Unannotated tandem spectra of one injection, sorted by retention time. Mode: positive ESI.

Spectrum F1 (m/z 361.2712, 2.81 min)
93.0767 : 6%, 109.1030 : 6%, 117.9589 : 6%, 119.0907 : 6%, 130.0865 : 6%, 131.0860 : 6%, 133.0689 : 6%, 137.9045 : 6%, 149.0958 : 6%, 152.0527 : 6%, 161.0917 : 9%, 161.1285 : 6%, 162.9123 : 7%, 163.1509 : 7%, 164.8718 : 6%, 174.1018 : 6%, 187.1664 : 6%, 191.1116 : 6%, 199.1830 : 8%, 201.0220 : 6%, 205.0838 : 7%, 222.1282 : 10%, 227.1422 : 6%, 251.0441 : 16%, 253.1054 : 6%, 253.2225 : 6%, 263.0619 : 6%, 263.7394 : 7%, 273.1842 : 10%, 291.2307 : 6%, 301.2051 : 6%, 317.2432 : 12%, 318.2509 : 11%, 359.2542 : 39%, 359.3900 : 6%, 361.2718 : 100%

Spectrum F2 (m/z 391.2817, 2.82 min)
70.0677 : 9%, 116.8368 : 9%, 129.9709 : 9%, 130.9563 : 10%, 134.0959 : 8%, 136.0758 : 17%, 137.0445 : 11%, 140.9865 : 9%, 145.1017 : 11%, 149.0229 : 22%, 165.0505 : 9%, 177.0862 : 9%, 179.0373 : 8%, 181.0577 : 8%, 199.1101 : 9%, 201.1009 : 10%, 228.0809 : 11%, 235.1688 : 9%, 265.1714 : 9%, 273.1949 : 8%, 280.1472 : 9%, 281.1928 : 9%, 303.2627 : 13%, 308.7462 : 10%, 311.1736 : 9%, 327.1577 : 9%, 335.1736 : 12%, 343.2313 : 9%, 345.2754 : 21%, 347.1905 : 9%, 347.2559 : 12%, 365.2003 : 9%, 389.2252 : 25%, 389.2644 : 29%, 389.3000 : 71%, 391.2798 : 100%

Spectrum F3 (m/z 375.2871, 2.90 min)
60.8980 : 7%, 105.0682 : 6%, 132.0550 : 6%, 133.0987 : 7%, 135.1152 : 6%, 137.0910 : 5%, 149.0989 : 6%, 163.0747 : 7%, 165.0913 : 6%, 167.1460 : 6%, 189.1651 : 5%, 190.0738 : 5%, 191.1881 : 6%, 193.1943 : 5%, 195.0748 : 5%, 201.0896 : 6%, 212.1695 : 7%, 229.1267 : 5%, 236.0239 : 5%, 239.1882 : 7%, 241.0965 : 5%, 261.1888 : 6%, 263.1425 : 6%, 281.6964 : 5%, 287.2247 : 5%, 296.2112 : 6%, 301.2202 : 6%, 309.1293 : 6%, 315.2945 : 6%, 320.1771 : 5%, 326.7048 : 5%, 327.2274 : 17%, 331.2637 : 18%, 351.1686 : 7%, 373.2702 : 15%, 375.2848 : 100%

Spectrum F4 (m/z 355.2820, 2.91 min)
87.0262 : 3%, 95.0819 : 2%, 97.0440 : 2%, 99.0611 : 2%, 101.0403 : 4%, 107.0859 : 2%, 109.1042 : 5%, 113.0752 : 3%, 115.0559 : 2%, 117.0732 : 2%, 121.1029 : 4%, 123.1200 : 2%, 140.0134 : 2%, 149.1329 : 2%, 152.1484 : 2%, 153.1307 : 2%, 172.1679 : 2%, 179.1874 : 2%, 184.0952 : 3%, 203.1800 : 2%, 216.1840 : 2%, 231.1743 : 3%, 242.1610 : 2%, 245.1864 : 2%, 262.8008 : 3%, 268.0959 : 3%, 268.7928 : 2%, 284.2964 : 7%, 286.2789 : 2%, 308.8964 : 2%, 313.2073 : 4%, 327.1182 : 2%, 327.1865 : 2%, 335.2910 : 2%, 353.2483 : 4%, 355.2816 : 100%

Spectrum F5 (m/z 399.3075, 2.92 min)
79.0280 : 4%, 84.8792 : 4%, 98.9961 : 4%, 106.0844 : 3%, 138.0609 : 4%, 140.0040 : 3%, 147.1169 : 3%, 159.0260 : 3%, 176.9856 : 4%, 183.0503 : 4%, 185.0275 : 4%, 186.9807 : 4%, 187.0038 : 12%, 189.0103 : 4%, 189.1706 : 4%, 191.0041 : 4%, 191.1799 : 4%, 203.1052 : 4%, 205.0212 : 3%, 213.0961 : 4%, 223.1188 : 6%, 231.0414 : 4%, 235.2085 : 3%, 255.0668 : 4%, 284.2611 : 6%, 315.1710 : 5%, 331.1559 : 4%, 333.2367 : 4%, 333.3202 : 4%, 352.3542 : 4%, 355.2519 : 5%, 358.2442 : 5%, 371.2920 : 4%, 381.2359 : 3%, 397.3221 : 4%, 399.3068 : 100%

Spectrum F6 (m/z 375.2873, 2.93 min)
105.0671 : 14%, 107.0839 : 9%, 118.9693 : 14%, 123.0781 : 11%, 123.1178 : 11%, 142.0080 : 9%, 150.0592 : 10%, 162.0381 : 11%, 168.1060 : 10%, 172.1037 : 12%, 177.0941 : 12%, 181.1244 : 10%, 182.1021 : 11%, 199.0063 : 10%, 203.1810 : 9%, 207.0098 : 12%, 219.0136 : 14%, 221.2314 : 11%, 232.1183 : 11%, 233.2341 : 9%, 236.0182 : 10%, 237.0339 : 11%, 267.2601 : 11%, 275.1129 : 11%, 283.2031 : 10%, 289.1550 : 10%, 292.1993 : 12%, 301.8554 : 11%, 311.2521 : 10%, 314.3211 : 10%, 328.0630 : 11%, 331.2569 : 21%, 353.2540 : 10%, 373.2095 : 11%, 373.2696 : 36%, 375.2862 : 100%

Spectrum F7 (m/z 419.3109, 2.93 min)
109.1000 : 16%, 121.0992 : 13%, 127.1088 : 14%, 132.0893 : 12%, 137.1278 : 13%, 149.0275 : 26%, 151.1154 : 16%, 161.0982 : 13%, 167.9978 : 12%, 168.0725 : 15%, 174.8659 : 12%, 177.1232 : 12%, 180.0025 : 14%, 209.1316 : 12%, 209.1834 : 15%, 220.1418 : 15%, 237.0412 : 12%, 237.1238 : 12%, 268.1187 : 15%, 272.1699 : 13%, 315.3016 : 15%, 349.2826 : 14%, 352.3057 : 12%, 353.6838 : 14%, 356.3276 : 13%, 359.1402 : 12%, 371.3020 : 19%, 372.2886 : 13%, 373.3095 : 48%, 375.2829 : 21%, 375.3175 : 24%, 375.3555 : 15%, 417.2552 : 24%, 417.2933 : 56%, 417.3283 : 42%, 419.3080 : 100%

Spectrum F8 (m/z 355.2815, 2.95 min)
97.0504 : 21%, 98.0431 : 17%, 99.0812 : 20%, 101.0597 : 19%, 107.0807 : 17%, 109.0449 : 17%, 111.1228 : 20%, 113.0775 : 18%, 129.0706 : 26%, 129.0954 : 18%, 132.0642 : 21%, 133.0988 : 20%, 135.1178 : 29%, 137.0923 : 18%, 149.1316 : 26%, 151.1472 : 26%, 154.9985 : 16%, 158.0749 : 17%, 161.1355 : 17%, 163.1408 : 17%, 175.1473 : 18%, 175.9901 : 18%, 184.9999 : 19%, 188.0078 : 17%, 193.1999 : 22%, 219.1667 : 16%, 221.1994 : 17%, 229.1840 : 17%, 287.2405 : 19%, 289.2486 : 30%, 291.2672 : 21%, 335.0136 : 18%, 335.2928 : 38%, 353.2675 : 32%, 353.3363 : 20%, 355.2794 : 100%

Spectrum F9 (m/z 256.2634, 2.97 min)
62.9881 : 8%, 81.8843 : 8%, 87.0447 : 10%, 97.0419 : 8%, 102.0900 : 15%, 107.0848 : 8%, 116.9700 : 9%, 117.9611 : 7%, 120.0827 : 13%, 124.0836 : 7%, 129.0740 : 8%, 130.0865 : 8%, 130.1296 : 9%, 138.9851 : 16%, 141.9847 : 8%, 142.0838 : 8%, 143.0837 : 21%, 151.9597 : 8%, 154.9663 : 8%, 157.9734 : 8%, 166.9868 : 9%, 172.0964 : 34%, 173.0984 : 13%, 182.9777 : 8%, 183.0826 : 8%, 186.1139 : 11%, 190.1095 : 8%, 201.1266 : 7%, 203.1385 : 7%, 203.8900 : 10%, 211.9959 : 12%, 213.0438 : 15%, 239.0500 : 7%, 240.1053 : 7%, 254.1907 : 27%, 256.2641 : 100%

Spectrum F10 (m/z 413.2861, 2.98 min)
135.1179 : 11%, 135.9715 : 13%, 140.0675 : 11%, 143.0736 : 11%, 174.9947 : 10%, 187.0088 : 13%, 208.0522 : 11%, 211.0996 : 12%, 213.0681 : 10%, 214.9000 : 10%, 217.1233 : 10%, 221.2285 : 12%, 225.0977 : 10%, 228.0629 : 10%, 242.2785 : 13%, 267.0880 : 10%, 287.0934 : 12%, 301.1391 : 28%, 325.2155 : 10%, 332.1563 : 13%, 343.0583 : 10%, 343.2193 : 15%, 344.2339 : 10%, 357.1427 : 11%, 369.2676 : 13%, 370.1783 : 14%, 370.2267 : 14%, 371.1570 : 10%, 371.2959 : 10%, 373.1790 : 10%, 375.2774 : 10%, 410.4716 : 74%, 411.1827 : 16%, 411.2853 : 16%, 411.4751 : 45%, 413.2889 : 100%

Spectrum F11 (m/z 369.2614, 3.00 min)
97.1006 : 4%, 107.0828 : 4%, 119.0864 : 4%, 129.0953 : 5%, 130.0751 : 5%, 135.0805 : 4%, 147.1152 : 4%, 149.1304 : 4%, 158.9733 : 5%, 160.1132 : 4%, 161.1234 : 5%, 165.0070 : 4%, 167.0176 : 4%, 167.1358 : 4%, 170.9946 : 4%, 175.1446 : 5%, 193.1584 : 4%, 215.1798 : 4%, 219.2071 : 4%, 229.0365 : 4%, 231.1108 : 4%, 289.2901 : 4%, 301.2115 : 6%, 309.1741 : 5%, 317.2812 : 4%, 326.3061 : 5%, 327.2288 : 12%, 328.2425 : 4%, 330.2642 : 4%, 331.2570 : 5%, 335.2900 : 4%, 345.2412 : 4%, 356.2679 : 4%, 363.7468 : 5%, 367.2480 : 6%, 369.2613 : 100%

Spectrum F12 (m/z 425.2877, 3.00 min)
91.0550 : 3%, 93.0690 : 3%, 98.9743 : 3%, 109.1023 : 4%, 116.9743 : 3%, 128.0675 : 3%, 132.9955 : 3%, 138.9147 : 3%, 147.0911 : 3%, 165.1680 : 3%, 170.9920 : 3%, 171.0115 : 4%, 171.1323 : 3%, 179.0517 : 3%, 184.8903 : 3%, 189.0052 : 4%, 191.1812 : 3%, 203.0110 : 3%, 207.1013 : 3%, 232.1182 : 3%, 235.0743 : 3%, 248.1209 : 3%, 315.1222 : 8%, 317.3273 : 3%, 333.3564 : 3%, 341.0546 : 4%, 345.3410 : 3%, 346.8164 : 3%, 357.2480 : 3%, 383.1867 : 5%, 384.1172 : 3%, 401.1674 : 3%, 407.3542 : 3%, 409.9662 : 3%, 423.2735 : 9%, 425.2865 : 100%

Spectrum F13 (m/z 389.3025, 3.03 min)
121.0261 : 6%, 133.0001 : 8%, 137.1306 : 6%, 138.0936 : 7%, 145.0969 : 7%, 149.0249 : 23%, 160.9998 : 7%, 161.0578 : 7%, 179.1820 : 7%, 187.1474 : 8%, 188.1058 : 9%, 189.0393 : 6%, 189.1569 : 8%, 209.1115 : 6%, 216.9797 : 6%, 225.0410 : 7%, 226.0739 : 7%, 233.2189 : 7%, 237.0136 : 7%, 243.2294 : 7%, 246.1551 : 7%, 251.0477 : 12%, 261.9218 : 10%, 263.1713 : 8%, 267.1496 : 7%, 277.2104 : 6%, 290.0209 : 9%, 310.0048 : 9%, 314.0287 : 9%, 319.2956 : 6%, 331.2620 : 7%, 345.2856 : 7%, 361.4190 : 6%, 369.2877 : 6%, 387.2878 : 16%, 389.3033 : 100%

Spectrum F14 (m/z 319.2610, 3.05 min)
127.0185 : 7%, 149.1004 : 5%, 152.9958 : 4%, 153.9813 : 8%, 155.9938 : 4%, 167.0176 : 4%, 171.0102 : 3%, 183.0044 : 4%, 184.8913 : 4%, 186.0087 : 8%, 197.9752 : 6%, 201.0181 : 9%, 212.0480 : 4%, 215.0383 : 17%, 215.9848 : 8%, 216.0175 : 5%, 227.9874 : 17%, 230.0020 : 17%, 230.9807 : 4%, 231.0273 : 4%, 231.9806 : 4%, 233.0468 : 4%, 234.0321 : 5%, 244.1759 : 4%, 245.9963 : 36%, 248.0115 : 17%, 254.1502 : 3%, 260.0116 : 87%, 260.9942 : 12%, 278.0214 : 100%, 290.0226 : 99%, 290.0797 : 4%, 294.0190 : 3%, 308.0331 : 97%, 317.2460 : 4%, 319.2642 : 6%

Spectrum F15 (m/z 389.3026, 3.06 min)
128.8358 : 12%, 133.1010 : 10%, 136.1153 : 10%, 143.0855 : 13%, 145.0634 : 10%, 147.1201 : 12%, 149.0223 : 25%, 153.1283 : 10%, 163.1128 : 10%, 166.0941 : 10%, 171.1168 : 13%, 172.1011 : 11%, 172.1246 : 10%, 175.1494 : 20%, 189.0081 : 16%, 189.1269 : 11%, 228.8200 : 10%, 235.8186 : 11%, 251.9146 : 12%, 262.1310 : 10%, 263.1587 : 11%, 281.2262 : 15%, 289.1246 : 14%, 297.1357 : 10%, 304.8641 : 14%, 314.1873 : 11%, 328.2361 : 14%, 345.1712 : 12%, 345.2866 : 15%, 347.2982 : 13%, 358.2518 : 11%, 361.1773 : 10%, 373.3672 : 12%, 387.2726 : 18%, 387.3241 : 20%, 389.2998 : 100%

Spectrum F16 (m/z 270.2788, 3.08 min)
101.0589 : 17%, 102.0878 : 8%, 102.8521 : 8%, 105.0666 : 11%, 106.0701 : 7%, 109.1002 : 12%, 112.0797 : 7%, 116.1203 : 8%, 116.9851 : 7%, 121.0620 : 10%, 121.9207 : 7%, 131.0846 : 7%, 133.1033 : 8%, 145.0634 : 8%, 145.0997 : 9%, 147.1160 : 11%, 151.1521 : 8%, 158.1549 : 7%, 161.0983 : 7%, 171.9317 : 7%, 173.0098 : 8%, 175.9532 : 7%, 177.1602 : 8%, 188.0786 : 7%, 188.1177 : 17%, 192.9099 : 10%, 208.1019 : 8%, 209.1518 : 8%, 212.2391 : 7%, 215.1449 : 7%, 216.0818 : 7%, 225.0828 : 8%, 225.1066 : 7%, 226.8936 : 7%, 254.2530 : 8%, 270.2781 : 100%

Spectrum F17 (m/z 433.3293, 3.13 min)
109.0989 : 20%, 116.9888 : 16%, 127.0864 : 11%, 131.0109 : 11%, 133.0850 : 19%, 135.9275 : 12%, 141.8801 : 12%, 149.0237 : 12%, 181.0549 : 11%, 184.8913 : 12%, 187.0414 : 12%, 189.0012 : 13%, 203.0216 : 11%, 227.0607 : 12%, 237.1575 : 12%, 250.2642 : 11%, 270.2419 : 12%, 306.1497 : 12%, 307.1278 : 11%, 313.1620 : 14%, 328.1869 : 13%, 367.1891 : 15%, 371.1566 : 13%, 371.2232 : 15%, 387.2404 : 11%, 387.2910 : 15%, 387.3204 : 46%, 390.3133 : 12%, 394.9273 : 11%, 399.2867 : 11%, 430.3208 : 11%, 431.1696 : 14%, 431.2567 : 15%, 431.3130 : 14%, 431.3517 : 30%, 433.3268 : 100%

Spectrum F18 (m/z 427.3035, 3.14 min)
119.0843 : 6%, 135.1154 : 6%, 140.1452 : 7%, 145.1066 : 7%, 146.9128 : 7%, 153.0619 : 7%, 156.0794 : 7%, 156.1464 : 7%, 156.9548 : 8%, 157.0195 : 6%, 163.1494 : 7%, 183.0470 : 14%, 186.0130 : 6%, 188.0752 : 6%, 188.0904 : 7%, 201.0700 : 6%, 206.0786 : 6%, 232.9155 : 8%, 235.2116 : 7%, 243.0632 : 6%, 255.0986 : 6%, 261.2275 : 7%, 280.1739 : 7%, 281.2796 : 7%, 324.3269 : 6%, 336.3393 : 7%, 343.2057 : 7%, 365.3359 : 8%, 373.2405 : 7%, 381.3341 : 6%, 382.3158 : 7%, 385.1779 : 7%, 424.4818 : 13%, 425.2807 : 11%, 425.4902 : 15%, 427.3032 : 100%

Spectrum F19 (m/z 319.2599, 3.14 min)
123.0795 : 3%, 123.1179 : 3%, 140.0417 : 4%, 151.1497 : 3%, 153.9799 : 7%, 167.0139 : 8%, 171.0102 : 4%, 181.1084 : 3%, 183.0081 : 4%, 184.8897 : 3%, 185.0209 : 4%, 186.0075 : 10%, 197.9751 : 4%, 201.0159 : 8%, 213.0187 : 5%, 213.9657 : 3%, 214.0500 : 3%, 215.0353 : 16%, 215.9828 : 4%, 216.0224 : 4%, 227.9854 : 22%, 230.0010 : 10%, 230.9848 : 4%, 245.9952 : 45%, 248.0120 : 15%, 260.0117 : 92%, 260.9955 : 6%, 273.2224 : 3%, 278.0223 : 70%, 289.9229 : 3%, 290.0225 : 71%, 304.9995 : 3%, 308.0333 : 100%, 309.0353 : 4%, 310.0365 : 3%, 317.2531 : 3%

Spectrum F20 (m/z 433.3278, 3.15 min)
61.9418 : 15%, 67.0867 : 11%, 97.0634 : 12%, 135.9205 : 17%, 158.9608 : 12%, 158.9918 : 23%, 159.1163 : 13%, 162.0964 : 13%, 170.9988 : 12%, 177.0068 : 13%, 185.0378 : 12%, 187.0262 : 18%, 192.9816 : 13%, 199.0201 : 22%, 201.1235 : 13%, 219.9796 : 15%, 227.0703 : 12%, 255.9088 : 12%, 268.8907 : 12%, 293.0144 : 13%, 309.1306 : 16%, 314.1802 : 13%, 321.3306 : 12%, 324.1482 : 13%, 329.1130 : 12%, 329.1799 : 12%, 331.1736 : 12%, 337.1759 : 12%, 347.6833 : 12%, 387.3211 : 45%, 389.3105 : 29%, 393.3232 : 12%, 431.3073 : 26%, 431.3488 : 33%, 431.3950 : 20%, 433.3279 : 100%

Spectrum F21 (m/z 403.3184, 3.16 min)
103.0376 : 9%, 117.9601 : 8%, 121.1036 : 9%, 132.9635 : 12%, 147.1393 : 11%, 157.1166 : 13%, 158.0274 : 11%, 159.1138 : 9%, 163.1128 : 10%, 165.1621 : 11%, 169.9513 : 11%, 172.1324 : 9%, 177.0068 : 12%, 178.9765 : 9%, 180.9853 : 9%, 184.0224 : 9%, 187.1556 : 10%, 198.0793 : 10%, 203.1527 : 10%, 221.0127 : 10%, 224.1057 : 10%, 227.0164 : 9%, 241.1506 : 11%, 269.9380 : 11%, 271.1281 : 10%, 283.2031 : 10%, 284.1774 : 10%, 327.9888 : 10%, 333.8176 : 10%, 359.2871 : 30%, 359.3429 : 10%, 362.1753 : 9%, 362.2321 : 10%, 362.2623 : 10%, 389.3359 : 9%, 403.3194 : 100%

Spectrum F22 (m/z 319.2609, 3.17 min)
85.9060 : 3%, 108.0207 : 2%, 152.9970 : 4%, 153.0201 : 2%, 153.9793 : 4%, 159.1188 : 4%, 167.0143 : 6%, 182.0235 : 3%, 183.0077 : 11%, 186.0090 : 9%, 190.9574 : 3%, 192.7691 : 3%, 197.9763 : 4%, 201.0154 : 3%, 213.0194 : 3%, 213.9729 : 4%, 215.0345 : 17%, 215.9858 : 3%, 227.9861 : 13%, 230.0001 : 19%, 230.9813 : 7%, 232.0668 : 3%, 233.0457 : 5%, 234.9829 : 3%, 245.0526 : 3%, 245.9954 : 23%, 246.0431 : 3%, 248.0099 : 20%, 257.9984 : 2%, 260.0109 : 59%, 260.9946 : 5%, 278.0220 : 100%, 279.0306 : 2%, 290.0219 : 68%, 308.0318 : 80%, 309.0359 : 3%

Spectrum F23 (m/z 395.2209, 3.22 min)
98.9595 : 13%, 116.9813 : 17%, 126.9683 : 13%, 130.9997 : 22%, 132.9944 : 14%, 139.9987 : 14%, 142.9999 : 22%, 155.0123 : 13%, 155.0347 : 13%, 156.9783 : 32%, 157.0158 : 15%, 158.9948 : 63%, 160.9893 : 20%, 167.0366 : 25%, 170.9949 : 49%, 172.9912 : 31%, 173.0101 : 68%, 174.9906 : 100%, 176.9850 : 21%, 177.0033 : 19%, 181.0515 : 28%, 184.9852 : 43%, 185.0081 : 27%, 186.9786 : 21%, 187.0058 : 22%, 189.0055 : 57%, 191.0002 : 25%, 199.0021 : 21%, 199.0259 : 29%, 201.0231 : 14%, 203.0202 : 22%, 209.0838 : 14%, 213.0410 : 17%, 313.1668 : 32%, 331.1774 : 29%, 349.1876 : 15%

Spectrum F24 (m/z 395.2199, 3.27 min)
98.9592 : 25%, 98.9742 : 17%, 130.9988 : 23%, 140.9877 : 17%, 142.9987 : 23%, 145.0137 : 20%, 152.9944 : 22%, 155.0349 : 22%, 156.9793 : 23%, 157.0130 : 22%, 158.9949 : 40%, 160.9886 : 32%, 167.0091 : 19%, 167.0354 : 46%, 169.0522 : 18%, 170.9947 : 61%, 173.0098 : 88%, 174.9905 : 100%, 176.9873 : 29%, 177.0043 : 40%, 181.0510 : 25%, 184.9866 : 34%, 185.0117 : 23%, 186.9826 : 19%, 187.0054 : 20%, 187.0268 : 31%, 189.0064 : 78%, 191.0036 : 35%, 199.0009 : 38%, 199.0248 : 32%, 213.0423 : 17%, 229.0738 : 18%, 313.1678 : 37%, 331.1764 : 42%, 333.1747 : 18%, 393.2112 : 64%

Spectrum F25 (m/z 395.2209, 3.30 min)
126.9649 : 20%, 130.9977 : 24%, 140.9911 : 34%, 143.0002 : 19%, 144.9796 : 24%, 145.0158 : 19%, 149.0184 : 20%, 153.0218 : 21%, 156.9777 : 44%, 157.9821 : 19%, 158.9954 : 100%, 160.9909 : 31%, 164.9830 : 19%, 165.0222 : 18%, 167.0391 : 20%, 170.9945 : 48%, 173.0093 : 65%, 174.9897 : 64%, 176.9865 : 41%, 177.0033 : 37%, 181.0488 : 23%, 184.9851 : 73%, 185.0097 : 35%, 186.9845 : 45%, 189.0056 : 50%, 191.0008 : 47%, 191.0244 : 31%, 195.0671 : 23%, 199.0267 : 45%, 201.0189 : 20%, 213.0211 : 21%, 215.0573 : 24%, 267.0846 : 19%, 315.1650 : 23%, 331.1783 : 39%, 393.2103 : 65%

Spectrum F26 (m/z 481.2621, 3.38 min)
117.9524 : 5%, 149.1328 : 5%, 158.0748 : 6%, 163.1229 : 6%, 172.0958 : 8%, 185.0052 : 6%, 194.9194 : 6%, 196.9840 : 6%, 197.1096 : 5%, 200.9994 : 5%, 203.0024 : 6%, 203.0308 : 5%, 205.9671 : 6%, 226.9654 : 6%, 244.7383 : 6%, 255.1097 : 6%, 257.9351 : 7%, 260.1393 : 5%, 281.1761 : 6%, 288.0169 : 5%, 298.1713 : 5%, 308.7076 : 6%, 315.7782 : 6%, 318.1067 : 5%, 319.1108 : 5%, 334.1735 : 8%, 339.1703 : 6%, 341.8295 : 6%, 359.8675 : 7%, 367.2125 : 5%, 378.2299 : 5%, 398.1869 : 7%, 437.3382 : 6%, 478.3030 : 5%, 479.3189 : 5%, 481.2592 : 100%

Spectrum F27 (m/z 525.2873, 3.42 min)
99.0771 : 7%, 134.0797 : 7%, 138.0679 : 6%, 147.1176 : 8%, 157.0094 : 6%, 167.0124 : 6%, 172.0968 : 8%, 180.9879 : 7%, 190.1588 : 6%, 226.0649 : 6%, 226.9654 : 7%, 241.9939 : 7%, 245.1085 : 8%, 246.9231 : 7%, 250.9437 : 9%, 253.8744 : 7%, 261.2563 : 7%, 277.9721 : 7%, 287.1202 : 6%, 288.9724 : 8%, 291.0169 : 7%, 294.0461 : 8%, 301.1424 : 8%, 315.8382 : 7%, 340.0531 : 6%, 340.9297 : 7%, 371.1952 : 6%, 384.0627 : 7%, 385.1698 : 6%, 438.2865 : 7%, 440.1278 : 6%, 441.9521 : 7%, 443.1020 : 6%, 444.3163 : 8%, 451.1975 : 7%, 525.2866 : 100%

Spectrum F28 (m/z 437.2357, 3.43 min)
96.8969 : 8%, 97.0477 : 8%, 102.8520 : 9%, 128.9644 : 7%, 146.0082 : 8%, 149.0931 : 8%, 161.0099 : 8%, 167.0509 : 8%, 169.0170 : 8%, 171.0335 : 7%, 179.1394 : 7%, 181.1564 : 7%, 182.0672 : 7%, 194.0766 : 7%, 195.0276 : 7%, 195.0831 : 9%, 213.0796 : 8%, 217.0497 : 7%, 227.0133 : 7%, 239.0560 : 7%, 242.2847 : 7%, 243.1270 : 7%, 248.2054 : 7%, 252.0881 : 7%, 260.0528 : 9%, 269.1416 : 8%, 274.1311 : 7%, 293.1401 : 8%, 311.1783 : 7%, 313.1696 : 7%, 354.1922 : 9%, 362.7958 : 8%, 377.1020 : 7%, 388.3245 : 7%, 435.3120 : 7%, 437.2346 : 100%

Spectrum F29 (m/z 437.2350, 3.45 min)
114.9663 : 7%, 141.9842 : 8%, 142.0055 : 7%, 142.9974 : 7%, 145.0130 : 10%, 151.1764 : 7%, 158.0797 : 7%, 159.0384 : 10%, 161.1233 : 7%, 162.0026 : 8%, 163.0010 : 8%, 165.0197 : 7%, 184.8862 : 8%, 198.0254 : 7%, 200.9458 : 7%, 224.0579 : 7%, 225.2168 : 8%, 230.8509 : 7%, 231.0956 : 8%, 252.1164 : 8%, 270.1076 : 8%, 280.8927 : 7%, 281.1360 : 8%, 284.2106 : 7%, 287.1201 : 8%, 288.9939 : 8%, 330.8206 : 7%, 331.1750 : 19%, 351.1870 : 7%, 351.3137 : 9%, 387.3183 : 7%, 390.8196 : 7%, 393.3307 : 8%, 394.1827 : 9%, 405.2065 : 7%, 437.2336 : 100%

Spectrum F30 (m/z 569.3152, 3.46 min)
99.0237 : 16%, 109.1008 : 14%, 111.1179 : 14%, 132.9542 : 11%, 148.9629 : 11%, 158.9582 : 12%, 169.0479 : 11%, 182.0939 : 12%, 183.1147 : 12%, 195.9475 : 12%, 236.9033 : 12%, 240.7526 : 13%, 240.8727 : 14%, 254.0992 : 11%, 262.8820 : 14%, 265.8773 : 11%, 267.8752 : 11%, 269.8855 : 13%, 287.8920 : 14%, 305.0686 : 13%, 334.1661 : 13%, 341.2416 : 12%, 377.1134 : 14%, 378.2646 : 13%, 385.4584 : 15%, 400.1721 : 12%, 411.9042 : 13%, 458.7870 : 11%, 468.3394 : 13%, 469.7256 : 16%, 476.4530 : 11%, 489.0089 : 13%, 529.9833 : 12%, 558.9747 : 15%, 567.4897 : 15%, 569.3136 : 100%

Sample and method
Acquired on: maXis
Sample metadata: run type: blank
Project: Cave Bacteria Metabolic Profiling
